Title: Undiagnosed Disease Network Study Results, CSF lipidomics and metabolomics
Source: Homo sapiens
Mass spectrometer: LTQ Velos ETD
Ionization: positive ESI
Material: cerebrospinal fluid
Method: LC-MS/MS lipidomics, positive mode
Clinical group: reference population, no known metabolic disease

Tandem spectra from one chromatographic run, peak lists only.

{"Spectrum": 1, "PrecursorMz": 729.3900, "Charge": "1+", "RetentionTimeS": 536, "ions": [[729.396,100],[670.291,42],[669.110,32],[644.188,25],[711.525,21],[671.320,15],[712.478,12],[693.340,7],[647.491,6],[685.748,6],[699.272,6],[684.809,5],[691.313,5],[672.252,5],[710.654,5],[631.005,5],[267.074,5],[645.122,5],[614.266,4],[297.296,4],[617.233,4],[686.495,4]]}

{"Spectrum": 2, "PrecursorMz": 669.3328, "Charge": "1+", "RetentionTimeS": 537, "ions": [[369.184,100],[613.271,90],[557.208,54],[669.333,39],[313.121,33],[181.027,19],[283.110,12],[245.094,8],[501.145,4],[227.048,3],[383.200,3],[339.174,3],[189.032,3],[353.189,3]]}

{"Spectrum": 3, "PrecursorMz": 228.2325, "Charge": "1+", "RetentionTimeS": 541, "ions": [[211.181,100],[175.228,23],[210.200,13],[200.098,11],[158.184,9],[138.150,8],[186.115,8],[168.062,7],[187.219,7],[224.079,6],[223.056,6],[140.099,6],[140.982,6],[127.080,4],[181.990,4],[149.146,3],[128.071,3],[135.120,3],[157.135,2]]}

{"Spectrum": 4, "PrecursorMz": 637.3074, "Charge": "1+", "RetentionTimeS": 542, "ions": [[581.243,100],[525.181,39],[393.087,17],[353.189,8],[337.025,7],[469.118,4]]}

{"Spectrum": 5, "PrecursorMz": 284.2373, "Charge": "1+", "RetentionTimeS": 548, "ions": [[284.238,100],[199.966,1]]}

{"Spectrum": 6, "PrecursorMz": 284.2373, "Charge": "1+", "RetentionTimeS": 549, "ions": [[266.194,100],[267.251,75],[252.239,70],[249.211,24],[178.175,22],[234.200,18],[186.042,17],[172.213,16],[164.927,15],[224.100,13],[199.149,13],[142.072,13],[197.225,12],[200.079,11],[213.056,11],[170.204,10],[139.931,9],[228.150,9],[126.130,8],[177.193,8],[223.017,8],[163.193,7]]}

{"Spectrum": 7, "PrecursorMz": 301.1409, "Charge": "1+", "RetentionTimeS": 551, "ions": [[301.143,100],[240.234,1]]}

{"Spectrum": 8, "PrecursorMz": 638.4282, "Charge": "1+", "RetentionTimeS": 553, "ions": [[582.288,100],[354.192,63],[353.189,54],[526.227,21],[165.031,15],[581.286,13],[297.126,8],[582.205,7],[525.224,7],[298.129,6],[241.063,6],[526.160,4],[242.067,2],[166.035,2],[394.091,2],[229.099,2],[393.087,2]]}

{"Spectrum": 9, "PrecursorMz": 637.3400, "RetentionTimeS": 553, "ions": [[637.344,100],[581.286,59],[353.189,45],[525.225,10],[581.210,7],[297.126,4],[165.032,3],[525.162,2],[241.063,2],[393.088,1]]}

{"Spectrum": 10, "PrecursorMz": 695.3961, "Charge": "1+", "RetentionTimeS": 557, "ions": [[637.343,100],[581.281,36],[353.188,14],[695.395,11],[417.192,4],[525.214,4],[613.408,3]]}

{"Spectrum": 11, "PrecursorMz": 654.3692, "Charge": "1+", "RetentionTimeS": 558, "ions": [[637.273,100],[436.165,8],[301.207,6],[573.470,5],[598.273,5],[569.138,4],[618.312,3],[596.079,3],[594.391,2],[595.119,2],[597.078,2],[635.771,2]]}

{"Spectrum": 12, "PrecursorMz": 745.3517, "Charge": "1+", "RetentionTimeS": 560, "ions": [[745.359,100],[702.590,95],[728.500,56],[727.453,52],[689.334,45],[659.953,45],[701.308,33],[687.103,21],[489.111,18],[685.435,16],[684.589,14],[709.427,13],[706.887,13],[661.027,13],[602.433,10],[358.431,9],[713.458,7],[475.352,6],[736.911,6],[662.944,6],[503.255,6],[537.201,5]]}

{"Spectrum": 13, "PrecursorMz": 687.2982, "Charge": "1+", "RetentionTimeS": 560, "ions": [[631.237,100],[575.174,80],[387.150,70],[331.087,25],[687.300,23],[198.993,21],[519.112,15],[632.245,4],[576.177,3],[239.048,3],[388.153,2]]}

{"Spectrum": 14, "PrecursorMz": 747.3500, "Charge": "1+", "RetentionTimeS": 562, "ions": [[729.726,100],[687.573,61],[689.485,50],[624.964,45],[663.118,31],[739.113,28],[704.276,26],[730.568,22],[688.414,21],[709.033,20],[661.881,20],[686.562,20],[524.905,19],[736.344,17],[385.366,10],[520.104,10],[631.321,9],[685.322,9],[670.182,9],[705.348,9],[548.469,9],[618.918,9]]}

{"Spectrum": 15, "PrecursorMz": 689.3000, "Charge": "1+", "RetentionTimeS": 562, "ions": [[633.235,100],[577.172,74],[389.147,54],[632.240,26],[689.298,24],[333.084,20],[576.177,19],[200.990,17],[388.153,15],[521.109,13],[387.150,11],[198.993,8],[575.174,6],[331.087,5],[332.090,5],[520.114,4],[631.233,3],[239.047,3],[147.117,2]]}

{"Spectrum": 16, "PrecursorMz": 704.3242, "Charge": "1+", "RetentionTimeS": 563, "ions": [[687.226,100],[545.291,5],[619.035,5],[645.424,4],[184.095,4],[648.290,3],[646.296,3],[685.884,2],[631.268,2]]}

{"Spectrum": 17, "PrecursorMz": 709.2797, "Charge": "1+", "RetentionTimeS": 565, "ions": [[709.281,100],[651.322,21],[463.166,1],[659.287,1]]}

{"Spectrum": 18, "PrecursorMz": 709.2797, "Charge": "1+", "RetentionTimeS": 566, "ions": [[651.342,100],[659.315,12],[652.321,10],[678.408,7],[679.413,5]]}

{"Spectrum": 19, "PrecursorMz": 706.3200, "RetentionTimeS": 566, "ions": [[184.074,100],[216.228,32],[315.784,30],[148.822,29],[409.886,25],[651.272,25],[260.294,25],[380.826,25],[100.854,24],[562.054,24],[276.035,23]]}

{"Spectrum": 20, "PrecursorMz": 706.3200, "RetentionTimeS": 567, "ions": [[689.340,100],[577.305,28],[688.251,18],[621.388,16],[633.408,15],[648.368,10],[576.360,9],[647.385,9],[646.480,8],[670.620,7],[645.726,6],[649.447,6],[662.432,5],[650.369,5],[643.812,5],[663.369,5],[184.110,5],[622.143,4],[669.831,4],[661.609,4],[620.718,4],[547.405,3]]}

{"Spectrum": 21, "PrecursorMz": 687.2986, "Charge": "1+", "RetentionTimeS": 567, "ions": [[631.236,100],[575.173,81],[387.149,67],[331.087,25],[687.299,22],[198.993,20],[519.111,16],[239.047,3]]}

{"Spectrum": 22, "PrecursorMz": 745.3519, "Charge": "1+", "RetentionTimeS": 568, "ions": [[727.550,100],[728.581,65],[685.156,35],[660.224,29],[733.148,23],[655.142,22],[709.132,20],[686.255,14],[713.079,12],[464.076,12],[663.351,11],[687.198,11],[561.431,11],[700.734,9],[503.405,8],[528.251,7],[684.097,7],[531.208,7],[353.062,7],[663.958,6],[557.495,6],[380.246,6]]}

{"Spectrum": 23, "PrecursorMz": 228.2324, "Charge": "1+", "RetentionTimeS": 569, "ions": [[211.182,100],[210.163,84],[193.162,81],[88.074,34],[116.080,25],[170.153,19],[130.170,17],[111.100,16],[172.072,15],[182.235,15],[169.098,13],[200.043,11],[187.053,11],[164.954,8],[100.117,7],[85.108,7],[167.952,7],[166.097,6],[95.000,5],[195.016,5],[133.024,5],[159.068,4]]}

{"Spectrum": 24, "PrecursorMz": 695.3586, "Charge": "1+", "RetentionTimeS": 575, "ions": [[637.250,100],[677.565,60],[635.235,46],[676.759,34],[605.490,27],[184.148,25],[639.443,23],[670.225,17],[530.510,15],[678.656,15],[663.619,14],[456.358,13],[610.305,13],[657.081,13],[361.428,12],[185.185,12],[621.458,11],[577.374,11],[632.127,10],[318.137,10],[439.864,10],[608.874,9]]}

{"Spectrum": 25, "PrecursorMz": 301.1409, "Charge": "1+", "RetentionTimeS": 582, "ions": [[301.138,100],[283.178,17],[240.226,15],[284.287,3],[245.102,2],[255.221,2],[269.115,2],[241.108,2],[231.185,1],[241.941,1],[257.228,1],[243.172,1],[239.140,1]]}

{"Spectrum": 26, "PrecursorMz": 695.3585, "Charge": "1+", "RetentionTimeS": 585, "ions": [[637.309,100],[635.317,70],[677.292,63],[610.080,61],[636.681,45],[678.287,35],[613.269,26],[663.440,25],[611.018,24],[639.309,23],[659.291,22],[686.895,21],[184.043,21],[634.621,15],[607.405,14],[633.350,14],[627.122,13],[467.407,13],[650.967,12],[578.368,12],[676.434,12],[579.214,11]]}

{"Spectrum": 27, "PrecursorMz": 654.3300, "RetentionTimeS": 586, "ions": [[598.224,100],[542.161,32],[597.218,14],[541.158,10],[370.186,8],[448.174,8],[369.183,7],[447.171,6],[329.098,6],[409.066,5],[330.101,4],[410.067,3],[354.192,3],[391.108,3],[637.307,2]]}

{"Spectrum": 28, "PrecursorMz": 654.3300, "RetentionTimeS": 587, "ions": [[598.265,100],[370.176,90],[369.203,77],[637.347,41],[597.383,29],[448.146,28],[447.177,20],[542.171,6],[622.341,5],[541.185,3],[370.851,2]]}

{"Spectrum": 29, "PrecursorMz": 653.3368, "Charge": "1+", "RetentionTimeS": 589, "ions": [[369.183,100],[447.170,31],[181.026,23],[597.219,16],[653.346,11],[541.159,9],[621.312,6],[267.152,3],[409.064,3],[147.117,3],[353.189,3],[329.097,2]]}

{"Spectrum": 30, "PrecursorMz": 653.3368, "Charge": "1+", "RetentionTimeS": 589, "ions": [[369.195,100],[597.252,33],[447.136,28],[596.639,3],[621.334,3],[369.849,2],[541.161,2]]}

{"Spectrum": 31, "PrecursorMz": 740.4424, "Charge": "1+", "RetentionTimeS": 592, "ions": [[369.183,100],[184.074,43],[447.169,29],[621.314,8],[181.025,6],[243.290,5],[216.123,4],[653.336,4],[357.146,2],[656.380,2],[340.920,2],[518.108,2],[325.692,2],[108.948,2],[589.061,2],[277.038,2],[275.211,2],[94.120,2],[315.147,2],[218.805,2]]}

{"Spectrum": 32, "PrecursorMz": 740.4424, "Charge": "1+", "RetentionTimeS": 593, "ions": [[653.292,100],[369.151,10],[653.986,3]]}

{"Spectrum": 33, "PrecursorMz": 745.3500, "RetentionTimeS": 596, "ions": [[687.298,100],[631.236,71],[688.302,43],[689.297,29],[632.239,24],[745.349,20],[633.237,14],[133.086,14],[575.172,13],[387.148,10],[177.113,6],[576.180,4],[184.073,2]]}

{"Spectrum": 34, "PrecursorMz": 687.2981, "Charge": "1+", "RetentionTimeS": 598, "ions": [[631.256,100],[632.044,95],[576.425,48],[388.199,10],[578.535,3]]}

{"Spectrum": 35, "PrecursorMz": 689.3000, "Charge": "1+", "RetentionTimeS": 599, "ions": [[633.235,100],[577.172,76],[389.147,58],[689.298,25],[632.239,21],[333.084,19],[576.177,17],[200.989,15],[521.109,14],[388.153,14],[387.149,9],[198.993,6],[331.087,5],[332.090,4],[575.175,4],[520.115,3],[239.047,2],[631.234,2]]}

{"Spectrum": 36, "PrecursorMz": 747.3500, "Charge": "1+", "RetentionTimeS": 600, "ions": [[689.352,100],[688.378,44],[687.450,15]]}

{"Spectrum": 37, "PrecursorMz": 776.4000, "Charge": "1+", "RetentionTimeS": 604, "ions": [[689.259,100],[687.348,16],[716.227,10],[673.079,9],[688.339,7],[690.181,5],[759.630,5],[657.463,4],[758.988,4],[738.313,3],[740.406,3],[717.458,2],[591.536,2],[691.303,2]]}

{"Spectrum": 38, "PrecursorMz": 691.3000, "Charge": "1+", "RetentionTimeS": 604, "ions": [[634.237,100],[635.240,98],[578.175,79],[390.150,63],[579.177,58],[389.147,46],[200.989,30],[691.304,27],[391.153,26],[334.087,22],[577.173,21],[333.084,20],[522.111,16],[633.234,13],[523.114,9],[201.993,7],[521.110,6],[335.090,6],[388.152,4],[202.994,2],[239.047,2],[147.117,2]]}

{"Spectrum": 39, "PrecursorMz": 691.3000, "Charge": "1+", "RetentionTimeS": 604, "ions": [[634.313,100],[635.128,52],[633.597,22],[578.133,5],[579.120,2],[390.113,2]]}

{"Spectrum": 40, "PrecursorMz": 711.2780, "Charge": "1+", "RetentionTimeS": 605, "ions": [[710.447,100],[711.314,89]]}

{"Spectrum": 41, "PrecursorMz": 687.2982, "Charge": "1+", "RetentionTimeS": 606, "ions": [[631.236,100],[575.173,77],[387.149,63],[687.298,24],[331.087,22],[198.992,18],[519.110,14],[239.047,2]]}

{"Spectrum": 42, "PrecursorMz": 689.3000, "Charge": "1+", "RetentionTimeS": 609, "ions": [[633.235,100],[577.172,74],[389.147,58],[689.298,23],[632.239,23],[333.084,19],[576.176,18],[200.989,17],[388.153,14],[521.109,13],[387.149,10],[198.992,6],[331.087,5],[332.090,5],[575.176,4],[520.113,3],[239.047,3],[631.231,2]]}

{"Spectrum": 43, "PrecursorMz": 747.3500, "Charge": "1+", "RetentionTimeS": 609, "ions": [[689.340,100],[688.323,27],[687.399,12],[729.626,6],[673.985,4],[739.652,3],[665.884,2]]}

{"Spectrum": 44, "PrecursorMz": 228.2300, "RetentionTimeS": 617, "ions": [[211.117,100],[193.149,94],[175.137,43],[210.204,18],[97.084,4],[109.073,3],[95.097,3],[129.120,3]]}

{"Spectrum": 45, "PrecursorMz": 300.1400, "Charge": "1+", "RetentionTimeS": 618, "ions": [[283.242,100],[282.224,26],[258.238,11],[240.973,6],[211.185,4],[245.109,4],[243.099,4],[268.275,3],[278.300,3],[281.315,3],[246.132,3],[221.224,2],[239.956,2],[174.962,2]]}

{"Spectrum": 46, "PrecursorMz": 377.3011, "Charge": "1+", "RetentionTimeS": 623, "ions": [[85.044,100],[132.069,70],[92.096,44],[359.320,28],[135.013,17],[261.044,16],[360.270,16],[102.120,15],[86.063,15],[99.092,11],[247.048,11],[321.114,11],[113.049,10],[195.175,8],[341.163,6],[316.785,5],[320.133,5],[243.193,5],[235.257,5],[191.115,4],[148.997,4],[245.248,4]]}

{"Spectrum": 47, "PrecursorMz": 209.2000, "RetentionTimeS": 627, "ions": [[148.984,100],[191.068,75],[166.994,53],[139.148,17],[173.152,5],[153.147,4],[121.130,3],[152.171,2],[135.124,2]]}

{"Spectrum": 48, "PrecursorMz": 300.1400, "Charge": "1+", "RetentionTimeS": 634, "ions": [[283.216,100],[282.132,70],[239.964,13],[241.114,12],[245.105,10],[258.221,10],[185.218,8],[212.142,7],[176.200,6],[168.064,5],[223.112,5],[159.142,5],[228.222,5],[149.040,4],[230.277,4],[147.181,4],[123.157,4],[274.010,4],[205.174,3],[268.285,3],[107.030,3],[166.967,3]]}

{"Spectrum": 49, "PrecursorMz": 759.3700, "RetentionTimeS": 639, "ions": [[701.315,100],[645.252,55],[219.175,48],[505.232,29],[120.966,26],[374.208,20],[407.256,19],[184.075,15],[579.207,14],[408.261,14],[506.240,13],[589.193,12],[726.344,10],[727.355,9],[375.212,9],[387.147,8],[656.280,8],[753.204,7],[215.850,7],[318.848,6],[427.490,6],[300.201,6]]}

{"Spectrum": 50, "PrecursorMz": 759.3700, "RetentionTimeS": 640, "ions": [[701.311,100],[505.224,17],[726.294,7],[506.276,6],[702.423,6],[674.376,6],[699.347,6],[741.477,5],[374.209,5],[703.349,4],[740.708,4],[665.645,4],[683.639,3],[675.068,3],[504.388,3],[219.140,3],[691.432,3],[727.343,3],[720.792,3],[673.740,3],[742.543,3],[714.975,2]]}

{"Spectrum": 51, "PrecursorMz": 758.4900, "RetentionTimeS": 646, "ions": [[505.280,100],[758.496,52],[741.667,27],[673.085,26],[374.328,17],[701.289,17],[726.360,17],[503.305,15],[740.562,15],[219.253,15],[699.641,14],[429.187,14],[690.442,12],[739.672,11],[674.278,10],[702.636,9],[714.201,9],[698.261,8],[700.340,8],[655.267,7],[540.600,7],[703.742,7]]}

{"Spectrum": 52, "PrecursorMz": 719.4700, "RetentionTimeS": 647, "ions": [[607.238,100],[191.143,77],[192.147,63],[184.074,29],[663.301,25],[254.248,14],[135.081,12],[193.150,12],[551.176,11],[255.252,11],[136.083,5],[149.096,5],[185.077,4],[163.148,3],[371.167,3],[150.100,3],[419.154,2]]}

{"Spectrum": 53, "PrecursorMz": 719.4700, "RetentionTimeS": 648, "ions": [[702.443,100],[646.374,21],[663.275,21],[701.693,16],[645.459,8],[534.264,4],[191.091,3],[533.242,2],[192.144,2]]}

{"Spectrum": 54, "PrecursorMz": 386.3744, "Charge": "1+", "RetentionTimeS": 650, "ions": [[368.251,100],[369.205,52],[326.026,46],[350.300,33],[331.212,30],[327.195,24],[300.990,21],[366.681,19],[329.081,18],[351.278,16],[378.396,14],[313.299,13],[328.138,13],[281.132,13],[371.324,13],[250.188,12],[354.330,12],[342.027,12],[211.166,9],[348.351,9],[107.111,9],[340.703,9]]}

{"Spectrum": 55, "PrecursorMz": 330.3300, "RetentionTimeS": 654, "ions": [[312.275,100],[313.290,84],[311.316,11],[186.054,3],[310.345,2]]}

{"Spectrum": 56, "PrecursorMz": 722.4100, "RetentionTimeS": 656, "ions": [[532.298,100],[705.525,85],[533.269,37],[667.330,16],[637.274,12],[704.787,11],[686.334,10],[661.875,9],[666.281,7],[662.868,7],[638.161,6],[664.082,6],[687.227,5],[703.792,4],[684.374,4],[665.475,3],[607.168,3],[213.165,3],[678.376,3],[679.187,3],[606.293,3],[641.152,2]]}

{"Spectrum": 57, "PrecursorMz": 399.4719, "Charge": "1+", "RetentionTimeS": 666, "ions": [[358.436,100],[299.160,56],[381.260,12],[199.064,10],[376.350,9],[382.383,5],[255.199,5],[115.066,4],[353.354,4],[359.040,4],[311.328,3],[296.337,3],[339.344,3],[300.116,2]]}

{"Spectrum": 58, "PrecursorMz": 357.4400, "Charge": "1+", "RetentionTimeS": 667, "ions": [[311.405,100],[269.000,38]]}

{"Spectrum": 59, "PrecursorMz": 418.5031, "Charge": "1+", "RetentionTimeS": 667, "ions": [[376.455,100],[98.975,73],[377.460,70],[180.102,53],[120.081,36]]}

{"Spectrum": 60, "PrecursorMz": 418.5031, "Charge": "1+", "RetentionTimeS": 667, "ions": [[359.394,100],[376.355,40],[357.665,27],[180.094,21],[377.402,14],[386.286,9],[400.381,7],[360.194,5],[401.423,2],[120.083,2]]}
